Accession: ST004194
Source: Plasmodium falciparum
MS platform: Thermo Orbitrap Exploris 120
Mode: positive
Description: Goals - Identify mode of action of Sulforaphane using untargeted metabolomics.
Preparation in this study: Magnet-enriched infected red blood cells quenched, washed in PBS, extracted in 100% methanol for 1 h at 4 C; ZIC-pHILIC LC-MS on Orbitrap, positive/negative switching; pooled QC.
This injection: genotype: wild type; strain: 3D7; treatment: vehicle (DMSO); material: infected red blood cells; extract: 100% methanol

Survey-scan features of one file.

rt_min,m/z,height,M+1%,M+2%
10.01,453.323,8.5e5,-,-
10.01,212.089,6.7e5,-,-
10.01,275.160,6.2e5,-,-
10.01,538.218,5.8e5,-,-
10.01,227.168,3.7e5,-,-
10.01,340.747,3.2e5,-,-
10.01,414.191,2.8e5,-,-
10.01,352.118,2.4e5,-,-
10.02,203.103,1.3e6,-,-
10.02,489.267,1.1e6,28,-
10.02,234.108,5.6e5,-,-
10.02,366.133,4.3e5,-,-
10.02,414.162,3.1e5,-,-
10.02,259.092,3.0e5,-,-
10.02,419.295,2.7e5,-,-
10.04,303.166,3.0e5,-,-
10.04,289.049,2.6e5,-,-
10.04,684.281,2.6e5,-,-
10.05,351.251,4.7e5,-,-
10.05,378.151,2.8e5,-,-
10.05,333.169,2.6e5,-,-
10.05,289.164,2.5e5,-,-
10.07,341.764,1.4e6,-,-
10.07,633.180,6.5e5,47,-
10.07,340.272,5.7e5,45,-
10.07,91.095,2.3e5,-,-
10.10,250.051,1.2e6,-,-
10.10,144.102,7.4e5,-,-
10.10,89.107,2.9e5,-,-
10.11,104.071,2.2e6,-,-
10.11,475.873,3.9e5,67,-
10.13,165.055,1.8e6,12,-
10.13,797.251,7.4e5,60,-
10.13,518.246,2.4e5,-,-
10.13,158.165,2.4e5,-,-
10.14,406.132,6.0e5,-,-
10.14,514.299,3.4e5,-,-
10.14,617.220,3.3e5,-,-
10.14,314.085,3.3e5,-,-
10.14,453.317,3.2e5,-,-
10.14,114.091,3.1e5,-,-
10.14,679.463,2.7e5,-,-
10.16,166.089,1.9e6,-,-
10.16,72.081,1.5e6,-,-
10.16,290.135,7.0e5,-,-
10.16,393.169,4.8e5,-,-
10.16,384.150,4.7e5,-,-
10.16,227.183,4.0e5,-,-
10.16,175.108,3.1e5,-,-
10.17,457.269,1.6e6,24,-
10.17,270.120,9.0e5,-,-
10.17,136.076,9.0e5,-,-
10.17,100.112,6.4e5,-,-
10.17,632.289,3.8e5,-,-
10.17,274.187,3.7e5,-,-
10.17,672.360,3.4e5,-,-
10.17,571.312,3.4e5,-,-
10.17,235.634,3.0e5,-,-
10.17,453.376,2.4e5,-,-
10.17,429.208,2.2e5,-,-
10.17,351.752,2.2e5,-,-
10.19,123.044,2.5e5,-,-
10.20,274.092,6.9e5,-,-
10.22,229.182,3.5e5,-,-
10.22,161.092,3.2e5,-,-
10.22,622.439,2.3e5,-,-
10.23,166.053,2.2e6,7,-
10.23,370.052,3.9e5,-,-
10.23,307.212,3.6e5,-,-
10.23,518.293,2.9e5,-,-
10.25,123.055,1.9e6,-,-
10.25,340.273,6.5e5,-,-
10.25,371.265,4.6e5,-,-
10.25,393.311,3.8e5,-,-
10.25,732.554,3.0e5,-,-
10.25,340.749,2.9e5,-,-
10.25,316.260,2.6e5,-,-
10.25,454.368,2.3e5,-,-
10.26,212.090,9.0e5,-,-
10.26,377.141,4.2e5,-,-
10.26,277.199,3.3e5,-,-
10.26,469.339,3.1e5,-,-
10.26,136.062,2.9e5,-,-
10.26,365.207,2.9e5,-,-
10.26,231.111,2.9e5,-,-
10.26,314.220,2.5e5,-,-
10.26,775.605,2.4e5,-,-
10.28,426.048,6.2e5,-,-
10.28,213.087,2.7e5,-,-
10.29,560.162,2.3e6,-,-
10.29,735.573,9.8e5,34,-
10.29,637.136,7.8e5,-,-
10.29,763.605,4.7e5,-,-
10.29,361.208,3.1e5,-,-
10.29,189.123,2.7e5,-,-
10.29,695.134,2.5e5,-,-
10.29,168.069,2.2e5,-,-
10.31,1011.180,1.2e6,34,-
10.31,784.586,5.8e5,43,-
10.31,817.707,5.1e5,-,-
